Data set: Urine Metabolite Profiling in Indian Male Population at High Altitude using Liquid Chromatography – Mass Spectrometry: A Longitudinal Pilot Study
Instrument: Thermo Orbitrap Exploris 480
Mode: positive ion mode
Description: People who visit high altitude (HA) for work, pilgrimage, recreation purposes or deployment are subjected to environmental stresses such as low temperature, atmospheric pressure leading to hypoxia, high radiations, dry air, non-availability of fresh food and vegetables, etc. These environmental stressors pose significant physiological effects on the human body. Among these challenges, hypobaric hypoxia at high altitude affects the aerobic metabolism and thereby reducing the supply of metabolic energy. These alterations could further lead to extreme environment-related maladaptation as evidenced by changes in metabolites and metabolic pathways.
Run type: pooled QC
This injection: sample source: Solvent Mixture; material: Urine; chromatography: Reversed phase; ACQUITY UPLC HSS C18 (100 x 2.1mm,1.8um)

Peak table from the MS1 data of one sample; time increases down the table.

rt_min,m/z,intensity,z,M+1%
2.36,254.150,9.2e6,1,17
2.36,313.176,8.9e6,1,21
2.36,276.144,2.2e6,-,-
2.36,367.063,2.1e6,-,-
2.38,572.246,5.7e6,1,33
2.38,320.171,2.2e6,1,13
2.38,535.196,1.9e6,-,-
2.39,153.074,1.2e7,-,-
2.41,293.113,3.2e6,1,15
2.43,454.183,4.1e6,1,25
2.43,105.037,3.5e6,-,-
2.43,302.208,3.1e6,1,18
2.43,334.161,2.2e6,1,15
2.44,581.257,2.6e6,1,27
2.44,204.066,2.6e6,1,11
2.44,215.139,1.9e6,-,-
2.46,612.179,4.7e6,1,26
2.46,190.108,3.7e6,-,-
2.46,159.077,2.8e6,1,8
2.46,238.108,2.1e6,1,18
2.46,260.150,2.1e6,-,-
2.46,141.055,2.0e6,-,-
2.47,245.096,6.6e6,1,13
2.47,198.160,5.3e6,1,10
2.47,410.168,4.0e6,-,-
2.47,241.119,2.2e6,-,-
2.49,285.083,1.2e7,1,10
2.49,569.160,2.0e6,-,-
2.51,267.171,7.4e6,1,17
2.51,190.108,4.6e6,1,11
2.51,172.097,4.6e6,1,10
2.51,158.027,2.6e6,-,-
2.52,314.172,3.2e6,1,14
2.52,177.103,2.6e6,1,14
2.55,266.070,3.1e6,-,-
2.55,230.103,2.4e6,1,15
2.55,112.039,2.2e6,-,-
2.57,283.141,1.4e7,1,14
2.57,244.062,7.9e6,1,7
2.57,301.140,3.5e6,1,11
2.57,146.060,2.7e6,-,-
2.57,173.165,2.4e6,-,-
2.57,180.069,2.1e6,-,-
2.59,320.092,2.0e6,-,-
2.60,171.088,1.0e7,1,5
2.60,166.073,6.7e6,1,20
2.60,199.083,6.5e6,-,-
2.60,285.145,4.2e6,1,13
2.62,101.079,4.8e6,1,5
2.62,146.081,4.6e6,-,-
2.62,303.072,4.2e6,1,15
2.62,190.144,2.7e6,-,-
2.62,311.128,2.1e6,-,-
2.62,181.064,1.9e6,-,-
2.64,199.108,1.2e7,1,9
2.65,209.092,1.9e7,1,10
2.65,192.066,9.5e6,1,10
2.65,154.050,5.5e6,1,11
2.65,282.120,4.4e6,1,11
2.65,330.083,2.5e6,1,19
2.65,318.155,2.0e6,-,-
2.65,181.097,2.0e6,-,-
2.67,297.109,1.7e7,-,-
2.67,173.129,9.7e6,-,-
2.68,146.081,4.2e6,-,-
2.68,595.223,4.2e6,1,22
2.68,320.098,2.3e6,1,18
2.70,198.088,5.9e6,1,11
2.72,173.129,1.7e7,1,8
2.72,261.091,2.9e6,-,-
2.72,272.113,2.2e6,-,-
2.73,180.066,5.5e6,1,11
2.73,285.083,2.1e6,-,-
2.75,121.084,6.5e6,-,-
2.75,277.086,4.0e6,1,10
2.75,249.091,3.7e6,-,-
2.75,301.176,2.3e6,-,-
2.77,168.066,1.4e7,1,7
2.77,220.064,5.9e6,1,11
2.77,204.087,2.0e6,1,12
2.78,248.023,1.8e7,1,10
2.78,300.057,7.3e6,1,11
2.78,149.060,5.1e6,1,11
2.78,265.049,2.5e6,-,-
2.78,127.050,2.0e6,-,-
2.80,465.137,1.6e7,1,20
2.80,578.181,9.0e6,1,26
2.80,413.102,8.0e6,1,19
2.80,262.093,3.7e6,1,14
2.80,103.054,3.6e6,-,-
2.80,166.081,2.8e6,-,-
2.81,292.103,4.0e6,1,12
2.81,131.049,3.0e6,1,10
2.81,166.091,2.2e6,-,-
2.83,166.082,2.2e6,-,-
2.85,152.071,4.0e6,-,-
2.85,558.240,3.4e6,1,30
2.85,272.125,2.9e6,-,-
2.85,114.068,2.7e6,-,-
2.85,169.061,2.5e6,-,-
2.85,139.076,2.1e6,-,-
2.85,328.140,1.9e6,-,-
2.88,120.045,1.3e7,-,-
2.88,254.139,1.0e7,1,14
2.88,160.097,4.2e6,1,9
2.88,200.056,3.7e6,1,12
2.88,537.155,2.1e6,1,30
2.89,169.061,3.7e6,1,13
2.89,738.218,2.5e6,1,39
2.91,245.150,1.7e7,1,12
2.91,211.108,1.2e7,1,11
2.91,211.072,6.8e6,-,-
2.91,338.088,3.5e6,1,23
2.93,169.097,1.2e7,1,8
2.93,361.071,6.7e6,1,13
2.93,264.090,3.7e6,1,12
2.93,128.046,3.5e6,-,-
2.94,154.050,3.8e6,-,-
2.94,324.102,3.6e6,1,17
2.94,121.048,3.2e6,-,-
2.94,136.039,3.2e6,-,-
2.94,369.156,3.1e6,-,-
2.94,210.076,2.3e6,-,-
2.96,127.076,6.2e6,-,-
2.96,152.071,4.7e6,-,-
2.96,145.086,2.8e6,-,-
2.98,113.060,2.4e6,-,-
2.98,182.093,2.1e6,-,-
2.98,185.079,2.0e6,-,-
2.99,375.188,2.2e6,1,16
3.01,199.108,1.1e7,-,-
3.01,124.039,1.1e7,1,7
3.01,152.034,1.1e7,1,8
3.01,302.160,4.2e6,1,18
3.01,192.027,3.2e6,-,-
3.01,152.065,2.7e6,-,-
3.01,389.133,2.1e6,1,17
3.01,733.293,2.0e6,1,47
3.06,649.247,1.2e7,1,30
3.06,396.163,1.1e7,1,17
3.06,383.132,1.9e6,-,-
3.07,209.092,4.8e6,1,11
3.07,305.086,4.4e6,1,14
3.09,283.166,1.5e7,1,14
3.09,152.057,5.0e6,1,7
3.09,298.115,4.2e6,1,10
3.09,152.059,2.4e6,1,16
3.10,127.039,6.0e6,-,-
3.10,261.091,3.0e6,-,-
3.12,184.108,2.7e6,-,-
3.14,436.187,2.5e6,1,19
3.14,185.104,2.1e6,-,-
3.15,125.071,4.5e6,1,7
3.15,129.055,4.0e6,-,-
3.15,105.034,3.7e6,-,-
3.15,213.099,3.7e6,1,10
3.15,209.012,2.8e6,-,-
3.17,127.039,9.7e6,1,7
3.17,146.081,3.8e6,-,-
3.17,212.056,3.7e6,1,9
3.17,128.046,3.3e6,-,-
3.17,182.027,2.1e6,1,17
3.19,256.118,1.5e7,1,15
3.19,180.066,4.8e6,-,-
3.19,262.165,2.4e6,-,-
3.19,553.172,2.4e6,1,21
3.19,114.068,2.3e6,-,-
3.20,325.054,4.2e6,1,14
3.22,217.119,1.6e7,1,9
3.22,208.043,9.7e6,1,13
3.22,573.139,7.8e6,1,25
3.22,297.109,7.2e6,-,-
3.22,293.057,4.8e6,1,12
3.22,254.049,3.4e6,1,13
3.22,225.070,3.0e6,-,-
3.22,140.017,2.8e6,1,9
3.23,541.143,1.0e7,1,23
3.23,137.046,3.0e6,-,-
3.23,228.135,3.0e6,1,17
3.23,204.087,2.6e6,-,-
3.23,170.045,2.6e6,-,-
3.23,239.101,1.9e6,-,-
3.25,181.097,7.4e6,-,-
3.25,319.066,5.9e6,-,-
3.25,515.164,2.9e6,1,20
3.25,143.034,2.4e6,-,-
3.27,140.071,1.1e7,1,7
3.27,180.063,2.6e6,-,-
3.27,294.109,2.5e6,-,-
3.28,245.096,1.4e7,1,11
3.28,364.124,6.5e6,1,17
3.28,171.065,4.2e6,1,10
3.30,189.076,5.5e6,1,10
3.30,269.059,3.4e6,1,14
3.30,278.070,3.1e6,1,13
3.30,266.106,3.0e6,1,11
3.30,182.079,2.4e6,-,-
3.32,166.073,1.6e7,-,-
3.32,115.070,4.4e6,-,-
3.32,162.022,2.2e6,-,-
3.33,231.134,1.4e7,1,12
3.33,178.090,1.1e7,1,9
3.33,142.086,5.3e6,1,8
3.35,222.080,7.9e6,1,8
3.35,114.091,6.3e6,1,8
3.35,221.092,6.1e6,-,-
3.35,103.131,2.6e6,-,-
3.36,166.073,2.0e7,1,7
3.36,288.145,3.7e6,1,16
3.36,267.134,2.3e6,1,14
3.38,110.060,5.5e6,-,-
3.40,292.060,1.1e7,1,10
3.40,249.054,9.7e6,1,9
3.40,212.103,9.1e6,1,10
3.40,254.010,7.6e6,1,10
3.40,354.130,6.4e6,-,-
3.40,762.175,5.4e6,1,29
3.40,1010.222,2.6e6,1,36
3.40,266.081,2.4e6,-,-
3.40,745.148,2.0e6,1,30
3.41,221.092,1.4e7,1,13
3.43,237.087,5.1e6,1,10
3.44,274.165,1.3e7,1,14
3.44,169.036,3.8e6,-,-
3.44,532.099,2.3e6,1,19
3.44,301.078,2.2e6,1,15
3.46,372.177,3.7e6,1,20
3.46,375.224,2.9e6,1,15
3.46,128.046,2.8e6,-,-
3.48,247.075,2.9e6,1,9
3.49,112.051,6.2e6,1,5
3.49,396.151,4.6e6,1,17
3.51,517.124,2.4e6,1,26
3.53,269.114,2.6e6,1,15
3.53,263.139,2.5e6,1,13
3.56,287.088,2.3e6,-,-
3.59,261.145,6.1e6,1,11
3.59,230.139,5.9e6,1,15
3.59,262.165,5.3e6,1,14
3.59,384.189,3.5e6,1,21
3.59,177.139,2.9e6,-,-
3.59,293.150,2.4e6,-,-
3.61,276.018,3.0e6,1,15
3.61,164.038,2.9e6,-,-
3.61,334.107,2.5e6,-,-
3.62,209.092,8.1e6,1,12
3.62,243.171,4.2e6,1,16
3.62,127.076,2.6e6,-,-
3.62,374.139,2.1e6,-,-
3.62,214.035,2.1e6,-,-
3.64,251.078,1.8e7,1,11
3.64,221.092,1.4e7,1,13
3.64,145.086,8.5e6,1,8
3.64,274.165,7.7e6,1,14
3.64,288.145,3.5e6,1,15
3.64,205.119,1.9e6,-,-
3.66,453.199,1.3e7,1,19
3.66,137.046,1.2e7,1,5
3.66,477.174,3.6e6,1,25
3.66,249.085,2.9e6,1,12
3.66,320.182,2.7e6,1,13
3.66,378.167,2.3e6,1,23
3.66,246.145,2.2e6,-,-
3.66,112.076,1.9e6,-,-
3.67,234.098,1.1e7,1,22
3.67,238.071,6.3e6,1,11
3.67,452.177,3.5e6,-,-
3.67,481.194,2.7e6,-,-
3.67,237.087,2.2e6,-,-
3.67,244.130,2.1e6,-,-
3.67,268.104,2.0e6,-,-
3.69,276.181,5.2e6,1,15
3.69,129.055,3.6e6,-,-
3.69,375.225,3.4e6,1,16
3.69,277.080,3.2e6,-,-
3.69,628.609,3.2e6,3,120
3.69,109.029,2.6e6,-,-
3.69,125.108,2.3e6,-,-
3.70,218.139,1.0e7,1,9
3.70,216.087,8.6e6,1,10
3.70,198.076,8.6e6,1,9
3.70,200.128,8.1e6,1,13
3.70,305.087,4.0e6,1,14
3.70,256.079,2.4e6,-,-
3.70,170.118,2.3e6,-,-
3.70,460.193,2.2e6,-,-
3.70,223.108,2.1e6,-,-
3.70,446.214,2.0e6,-,-
3.72,121.072,1.1e7,-,-
3.72,118.086,7.3e6,1,4
3.72,202.108,7.0e6,1,12
3.72,207.051,4.6e6,1,10
3.72,242.100,3.9e6,-,-
3.72,184.097,3.6e6,-,-
3.74,130.050,1.0e7,1,7
3.74,311.124,5.2e6,1,17
3.74,104.071,4.4e6,-,-
3.74,143.053,2.3e6,-,-
3.74,115.087,2.0e6,-,-
3.75,161.092,3.5e6,-,-
3.75,265.075,2.8e6,-,-
3.75,129.066,2.8e6,-,-
3.75,183.113,2.5e6,-,-
3.75,259.075,2.0e6,-,-
3.77,531.183,1.3e7,1,26
3.77,110.060,1.1e7,1,6
3.77,303.096,7.9e6,1,11
3.77,264.087,5.5e6,1,14
3.77,546.585,3.4e6,3,51
3.77,561.220,2.5e6,1,30
3.77,107.050,2.3e6,-,-
3.78,194.104,1.3e7,1,10
3.78,197.067,6.2e6,-,-
3.78,263.103,4.3e6,1,14
3.78,470.178,4.2e6,1,23
3.78,196.097,4.2e6,1,13
3.78,334.187,2.5e6,1,24
3.78,394.173,2.4e6,-,-
3.78,812.870,2.1e6,2,65
3.78,161.063,2.0e6,-,-
3.78,527.236,1.9e6,-,-
3.80,331.096,8.1e6,1,15
3.80,438.188,4.7e6,1,22
3.80,256.118,2.9e6,-,-
3.80,542.249,2.4e6,3,86
3.80,195.123,2.2e6,-,-
3.80,301.103,1.9e6,1,22
3.82,247.129,1.7e7,1,13
3.82,362.109,3.4e6,1,18
3.82,155.082,3.2e6,-,-
3.82,170.081,2.6e6,-,-
3.82,253.119,2.6e6,-,-
3.82,460.098,2.4e6,-,-
3.82,279.098,2.2e6,-,-
3.83,295.086,1.2e7,1,14
3.83,139.123,4.0e6,-,-
3.83,152.107,3.5e6,-,-
3.83,322.169,2.2e6,-,-
3.83,896.361,1.9e6,-,-
3.85,389.202,3.5e6,-,-
3.85,236.095,3.5e6,-,-
3.85,254.160,3.1e6,-,-
3.85,718.283,3.0e6,2,56
3.85,231.084,3.0e6,-,-
3.85,209.102,2.8e6,-,-
3.85,610.284,2.5e6,1,33
3.85,222.113,2.3e6,-,-
3.85,379.124,2.0e6,-,-
3.87,312.102,4.9e6,-,-
3.87,180.066,4.8e6,-,-
3.87,496.167,3.4e6,1,26
3.87,200.092,2.0e6,-,-
3.88,184.061,1.3e7,1,9
3.88,558.253,6.9e6,2,45
3.88,423.187,5.6e6,1,20
3.88,696.318,5.1e6,3,86
3.88,218.043,5.0e6,-,-
3.88,233.152,3.9e6,-,-
3.88,254.114,3.2e6,-,-
3.90,213.124,5.6e6,-,-
3.90,173.081,5.3e6,-,-
3.90,361.173,5.2e6,1,14
3.90,440.214,4.1e6,1,20
3.90,789.344,2.8e6,2,53
3.91,223.108,6.6e6,-,-
3.91,553.167,3.9e6,-,-
3.91,207.051,3.0e6,-,-
3.91,138.055,2.9e6,-,-
3.91,276.108,2.3e6,-,-
3.91,260.059,2.2e6,-,-
3.93,358.114,1.9e7,1,17
3.93,380.096,9.7e6,1,14
3.93,549.247,8.5e6,2,49
3.93,715.220,4.0e6,-,-
3.93,189.103,3.3e6,-,-
3.93,396.070,2.9e6,-,-
3.93,732.246,2.4e6,-,-
3.93,580.215,2.3e6,-,-
3.93,737.202,2.1e6,-,-
3.95,223.100,8.5e6,-,-
3.95,471.173,3.9e6,1,33
3.95,438.198,2.3e6,1,20
3.95,318.166,2.1e6,-,-
3.95,398.142,1.9e6,-,-
3.96,238.094,9.9e6,1,10
3.96,180.066,5.0e6,-,-
3.96,287.161,3.4e6,-,-
3.96,177.999,3.3e6,-,-
3.96,309.143,2.9e6,-,-
3.96,278.106,2.8e6,-,-
3.96,384.166,2.2e6,-,-
3.98,357.105,1.3e7,1,15
3.98,382.136,8.2e6,-,-
3.98,263.139,6.3e6,1,16
3.98,281.107,3.3e6,-,-
3.98,224.103,2.9e6,-,-
3.98,356.171,2.6e6,-,-
3.98,244.130,2.4e6,-,-
3.98,230.103,2.4e6,-,-
3.98,263.103,2.3e6,-,-
